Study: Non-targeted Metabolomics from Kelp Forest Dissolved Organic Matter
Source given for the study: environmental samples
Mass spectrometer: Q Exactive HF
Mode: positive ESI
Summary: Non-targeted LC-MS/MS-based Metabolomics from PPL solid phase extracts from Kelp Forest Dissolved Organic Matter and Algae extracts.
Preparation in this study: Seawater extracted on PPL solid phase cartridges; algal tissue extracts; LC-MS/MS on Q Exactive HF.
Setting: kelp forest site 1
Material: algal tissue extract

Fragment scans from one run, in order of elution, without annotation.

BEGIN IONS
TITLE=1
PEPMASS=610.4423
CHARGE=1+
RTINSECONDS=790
62.982 4
74.097 2
120.004 7
144.003 3
145.983 2
285.180 4
303.339 3
356.217 33
370.233 100
610.442 93
END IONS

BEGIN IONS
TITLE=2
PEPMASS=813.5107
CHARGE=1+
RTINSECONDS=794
62.982 20
104.993 18
116.992 12
160.982 13
279.046 16
301.211 12
325.210 12
533.270 34
557.270 50
813.509 100
END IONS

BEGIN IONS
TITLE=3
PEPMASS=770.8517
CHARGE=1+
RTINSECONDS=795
74.097 4
90.977 54
129.988 4
150.073 3
158.964 49
226.952 100
226.976 6
296.209 3
303.340 3
362.926 11
END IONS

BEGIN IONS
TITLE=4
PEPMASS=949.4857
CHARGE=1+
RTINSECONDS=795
104.993 12
160.982 9
279.046 11
303.326 16
325.211 9
533.269 17
557.269 34
762.268 4
795.496 5
813.510 100
END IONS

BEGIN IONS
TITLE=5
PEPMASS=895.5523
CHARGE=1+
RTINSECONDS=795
85.029 6
91.040 4
91.950 5
97.029 4
127.039 5
259.079 4
299.072 5
525.339 32
543.292 17
827.565 100
END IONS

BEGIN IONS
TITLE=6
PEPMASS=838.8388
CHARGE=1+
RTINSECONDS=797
74.097 19
90.977 46
158.964 45
226.952 100
294.940 6
303.315 7
362.926 15
430.912 6
674.258 4
720.001 6
END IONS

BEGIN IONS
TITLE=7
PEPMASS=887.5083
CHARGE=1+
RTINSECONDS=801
217.058 21
303.321 7
386.981 4
495.296 17
497.307 8
514.450 4
523.326 7
549.249 16
609.270 12
751.532 100
END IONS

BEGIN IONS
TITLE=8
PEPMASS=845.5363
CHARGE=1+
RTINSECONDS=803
81.070 3
91.040 5
95.086 4
184.073 9
303.329 8
495.294 13
523.324 21
549.339 4
777.385 3
777.549 100
END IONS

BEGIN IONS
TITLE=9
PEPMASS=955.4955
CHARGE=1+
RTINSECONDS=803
90.977 22
158.964 12
259.080 16
281.061 9
299.070 11
495.294 26
497.307 18
537.298 15
751.533 100
773.506 9
END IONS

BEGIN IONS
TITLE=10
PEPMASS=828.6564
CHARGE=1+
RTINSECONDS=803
60.081 5
74.097 58
86.097 21
125.000 9
146.982 8
184.073 100
185.076 3
216.966 8
303.339 2
645.482 7
END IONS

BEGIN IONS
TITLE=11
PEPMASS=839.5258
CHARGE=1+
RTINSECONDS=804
62.982 25
104.993 19
160.982 16
221.004 10
279.046 18
301.213 11
351.226 10
533.270 32
583.284 45
839.525 100
END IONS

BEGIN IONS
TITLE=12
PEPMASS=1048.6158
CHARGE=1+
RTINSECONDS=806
85.029 3
97.029 4
303.328 4
405.136 5
497.308 5
523.326 7
659.361 12
685.376 22
779.561 6
941.617 100
END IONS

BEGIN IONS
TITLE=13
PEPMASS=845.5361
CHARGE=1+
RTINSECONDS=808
61.029 4
73.029 3
81.070 3
85.029 5
91.039 4
97.029 4
299.073 3
497.309 15
521.308 26
777.549 100
END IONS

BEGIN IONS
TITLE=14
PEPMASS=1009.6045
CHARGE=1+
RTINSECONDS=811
85.029 4
97.029 3
347.096 3
405.137 6
497.308 4
523.324 7
659.361 13
685.377 25
779.563 6
941.617 100
END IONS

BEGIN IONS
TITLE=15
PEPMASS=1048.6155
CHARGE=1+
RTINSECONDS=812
91.039 4
97.029 3
347.094 4
405.137 6
497.305 3
523.326 6
659.362 12
685.378 22
779.550 5
941.618 100
END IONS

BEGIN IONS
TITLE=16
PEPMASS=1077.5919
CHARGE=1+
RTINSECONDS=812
243.083 4
303.309 3
303.346 3
405.135 6
497.305 5
523.323 7
659.359 15
685.377 24
779.555 3
941.616 100
END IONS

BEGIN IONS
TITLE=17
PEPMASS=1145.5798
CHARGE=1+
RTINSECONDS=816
218.176 4
421.133 11
443.112 4
461.121 4
523.321 8
659.361 13
685.378 25
779.561 5
941.405 5
941.618 100
END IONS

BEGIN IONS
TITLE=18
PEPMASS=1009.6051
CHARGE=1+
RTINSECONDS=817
85.029 4
91.039 4
347.095 4
405.137 8
497.307 5
523.326 9
659.362 15
685.377 26
779.564 7
941.618 100
END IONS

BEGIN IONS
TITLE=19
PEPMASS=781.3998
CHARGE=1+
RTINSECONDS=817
62.077 4
86.097 19
125.000 9
129.988 11
184.073 100
185.077 14
236.063 5
265.962 6
661.445 17
781.397 79
END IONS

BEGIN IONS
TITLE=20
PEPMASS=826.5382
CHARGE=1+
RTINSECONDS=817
60.081 5
71.074 1
86.097 21
104.107 1
125.000 10
146.982 4
184.073 100
303.343 2
643.473 3
END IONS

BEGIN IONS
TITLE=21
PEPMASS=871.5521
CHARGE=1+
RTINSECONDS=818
61.029 4
73.029 4
85.029 4
91.039 5
93.071 2
97.029 3
259.079 3
497.309 14
547.324 26
803.564 100
END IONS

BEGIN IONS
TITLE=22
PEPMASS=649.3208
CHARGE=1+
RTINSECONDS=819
127.974 2
142.938 3
219.197 1
239.085 2
265.102 1
283.113 2
296.844 2
303.322 3
529.371 23
649.321 100
END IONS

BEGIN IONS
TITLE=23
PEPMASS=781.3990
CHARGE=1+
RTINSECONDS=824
86.097 6
90.977 2
125.000 3
129.988 4
142.939 2
184.073 38
185.077 4
265.963 3
661.449 25
781.398 100
END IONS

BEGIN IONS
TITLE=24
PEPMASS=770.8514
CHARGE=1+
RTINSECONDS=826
90.977 68
93.953 4
103.852 3
158.964 54
226.951 100
226.976 6
362.927 11
404.875 3
END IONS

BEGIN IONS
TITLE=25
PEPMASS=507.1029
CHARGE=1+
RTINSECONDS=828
54.966 5
68.039 6
74.097 10
116.091 6
155.979 6
324.146 6
340.846 7
371.162 14
489.091 13
507.104 100
END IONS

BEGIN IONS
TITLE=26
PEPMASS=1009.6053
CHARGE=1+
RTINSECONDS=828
85.029 4
97.029 4
303.324 4
405.135 6
497.307 5
523.325 8
659.361 14
685.377 23
779.557 5
941.617 100
END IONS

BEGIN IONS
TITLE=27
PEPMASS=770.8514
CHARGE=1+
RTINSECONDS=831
64.978 3
74.097 5
74.909 3
90.977 65
158.964 58
218.764 10
226.952 100
294.940 7
362.927 10
670.644 4
END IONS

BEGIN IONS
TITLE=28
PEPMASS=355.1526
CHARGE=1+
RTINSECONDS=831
64.978 2
90.977 2
142.939 54
275.197 2
303.322 2
312.222 2
355.153 100
END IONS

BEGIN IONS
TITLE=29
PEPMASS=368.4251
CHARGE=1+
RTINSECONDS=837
60.081 10
96.922 8
131.177 4
164.920 46
232.908 15
303.323 10
368.425 100
END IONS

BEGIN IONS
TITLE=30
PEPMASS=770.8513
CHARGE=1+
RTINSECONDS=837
90.977 53
158.964 52
226.951 100
294.939 4
362.926 11
430.914 2
END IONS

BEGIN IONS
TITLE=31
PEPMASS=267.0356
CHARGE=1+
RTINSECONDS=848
73.047 100
91.058 95
211.027 6
225.042 10
227.022 13
229.002 39
251.006 11
252.983 27
265.020 28
267.035 25
END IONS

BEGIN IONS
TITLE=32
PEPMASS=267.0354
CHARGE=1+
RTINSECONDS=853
73.047 100
91.058 97
217.865 9
225.043 8
227.022 11
229.002 40
251.004 6
252.984 31
265.020 22
267.035 23
END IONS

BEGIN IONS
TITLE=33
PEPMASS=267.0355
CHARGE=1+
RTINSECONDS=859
73.047 100
91.058 88
225.043 6
227.022 9
229.001 35
248.989 6
251.005 6
252.983 28
265.020 22
267.035 18
END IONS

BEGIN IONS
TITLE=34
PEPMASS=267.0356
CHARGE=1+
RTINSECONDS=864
73.047 100
91.058 92
211.027 6
225.043 5
227.022 12
229.002 38
251.004 7
252.983 29
265.020 21
267.035 21
END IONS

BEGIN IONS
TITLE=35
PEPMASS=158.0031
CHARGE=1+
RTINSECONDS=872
63.003 3
72.081 6
78.998 14
97.008 26
100.076 4
106.992 36
113.060 5
116.071 5
125.003 100
148.018 4
END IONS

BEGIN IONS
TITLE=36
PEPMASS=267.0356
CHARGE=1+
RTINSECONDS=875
73.047 100
91.058 92
211.028 6
227.022 11
229.002 42
248.990 6
251.005 11
252.983 25
265.020 24
267.035 21
END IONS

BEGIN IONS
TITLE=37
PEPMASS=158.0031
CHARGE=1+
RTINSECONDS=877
63.003 3
72.081 3
78.998 17
97.008 31
106.992 39
113.060 2
125.003 100
130.008 2
148.019 6
153.034 2
END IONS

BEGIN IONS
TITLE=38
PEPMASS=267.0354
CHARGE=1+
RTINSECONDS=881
73.047 100
91.058 94
225.043 6
227.022 11
229.002 39
247.012 6
251.004 6
252.984 25
265.020 23
267.035 21
END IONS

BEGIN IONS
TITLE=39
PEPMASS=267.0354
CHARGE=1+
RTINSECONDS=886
73.047 100
91.058 87
211.027 7
225.042 5
227.022 11
229.001 39
247.012 7
252.983 26
265.019 20
267.035 20
END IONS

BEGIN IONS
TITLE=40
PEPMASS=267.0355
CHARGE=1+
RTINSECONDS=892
73.047 100
91.058 82
225.043 7
227.023 10
229.001 36
247.012 7
251.005 7
252.983 24
265.020 20
267.035 21
END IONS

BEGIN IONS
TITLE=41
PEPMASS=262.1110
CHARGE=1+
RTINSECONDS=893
52.060 3
70.980 3
73.047 43
91.058 47
185.985 3
221.086 11
239.067 5
239.095 100
239.120 3
END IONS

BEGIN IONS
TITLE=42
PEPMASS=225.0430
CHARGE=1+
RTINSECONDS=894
73.047 3
93.054 2
138.884 2
174.079 2
207.032 2
209.012 3
209.034 3
211.010 2
217.881 9
225.043 100
END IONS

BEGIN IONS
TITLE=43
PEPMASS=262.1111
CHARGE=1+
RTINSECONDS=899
73.047 47
91.058 61
221.084 13
239.095 100
247.203 4
END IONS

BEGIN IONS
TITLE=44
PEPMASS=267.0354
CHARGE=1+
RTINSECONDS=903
73.047 100
91.058 92
225.043 6
227.022 11
229.001 34
247.012 6
251.005 8
252.983 26
265.020 22
267.035 25
END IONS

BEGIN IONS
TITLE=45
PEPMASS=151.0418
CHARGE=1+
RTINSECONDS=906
67.030 49
67.055 55
68.033 53
69.058 72
81.070 60
95.086 68
109.065 52
110.080 63
123.080 54
151.040 100
END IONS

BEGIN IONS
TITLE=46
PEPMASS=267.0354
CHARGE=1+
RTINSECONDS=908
73.047 100
91.058 92
211.027 5
225.042 5
227.023 10
229.002 36
251.004 8
252.983 27
265.020 22
267.035 21
END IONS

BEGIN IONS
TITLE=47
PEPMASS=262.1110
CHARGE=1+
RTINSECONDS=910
73.047 43
91.058 48
93.906 3
98.012 3
219.896 4
219.920 8
221.084 11
239.095 100
239.119 2
239.123 3
END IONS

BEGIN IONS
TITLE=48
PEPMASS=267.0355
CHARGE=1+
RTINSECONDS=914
73.047 100
91.058 92
211.028 6
225.043 6
227.022 11
229.002 37
251.005 7
252.983 27
265.020 21
267.035 23
END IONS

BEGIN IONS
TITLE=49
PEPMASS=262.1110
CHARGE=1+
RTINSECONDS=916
53.010 3
66.058 3
73.047 49
91.058 54
114.073 3
116.053 4
149.048 3
221.085 11
239.095 100
END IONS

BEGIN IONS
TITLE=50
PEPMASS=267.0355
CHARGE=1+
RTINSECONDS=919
73.047 100
91.058 88
211.027 5
225.043 6
227.023 10
229.002 32
251.005 6
252.984 26
265.020 20
267.035 20
END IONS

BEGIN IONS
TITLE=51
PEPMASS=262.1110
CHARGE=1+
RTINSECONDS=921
73.047 43
91.058 53
159.800 3
178.103 3
219.929 5
221.085 13
239.067 4
239.095 100
END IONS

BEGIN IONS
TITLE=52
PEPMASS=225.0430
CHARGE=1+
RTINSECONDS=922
73.048 2
91.058 2
124.055 2
140.041 2
209.011 2
211.009 4
217.885 10
225.043 100
END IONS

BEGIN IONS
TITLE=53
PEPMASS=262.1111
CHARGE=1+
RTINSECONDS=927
73.047 43
91.058 49
221.085 8
239.095 100
END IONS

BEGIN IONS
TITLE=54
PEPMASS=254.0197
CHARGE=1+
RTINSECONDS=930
73.047 100
78.967 27
91.058 91
92.085 31
171.075 33
229.001 45
230.001 87
252.005 43
END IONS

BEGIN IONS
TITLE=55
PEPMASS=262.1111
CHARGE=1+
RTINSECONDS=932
73.047 42
91.058 49
219.912 4
219.933 5
221.085 10
239.067 3
239.095 100
END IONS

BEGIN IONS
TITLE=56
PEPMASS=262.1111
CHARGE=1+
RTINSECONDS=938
73.047 43
91.058 53
221.084 10
223.064 3
239.095 100
END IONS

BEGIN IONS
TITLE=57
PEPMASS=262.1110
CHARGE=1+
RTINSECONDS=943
73.047 40
91.058 48
114.074 3
116.054 3
221.085 8
239.095 100
END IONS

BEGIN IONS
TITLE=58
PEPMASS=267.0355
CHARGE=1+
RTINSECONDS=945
73.047 100
91.058 82
225.042 6
227.023 9
229.001 37
247.012 7
251.003 8
252.983 24
265.019 20
267.035 22
END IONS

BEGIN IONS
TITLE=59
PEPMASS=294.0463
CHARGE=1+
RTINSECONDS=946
77.921 7
158.860 6
266.017 12
268.983 9
269.015 100
271.030 23
284.027 21
285.009 35
294.047 22
END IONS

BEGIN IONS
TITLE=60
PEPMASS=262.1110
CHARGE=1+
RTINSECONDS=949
69.936 3
73.047 50
91.058 52
178.090 3
219.916 10
221.085 9
231.104 3
239.067 3
239.095 100
242.087 3
END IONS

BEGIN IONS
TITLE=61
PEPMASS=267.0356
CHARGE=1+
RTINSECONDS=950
73.047 100
91.058 97
211.027 7
227.022 10
229.002 38
247.012 7
251.005 8
252.983 28
265.020 24
267.035 22
END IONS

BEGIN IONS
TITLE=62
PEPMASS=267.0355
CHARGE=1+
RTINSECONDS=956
73.047 100
91.058 98
225.043 7
227.022 12
229.002 38
247.012 7
251.005 8
252.983 24
265.019 22
267.035 23
END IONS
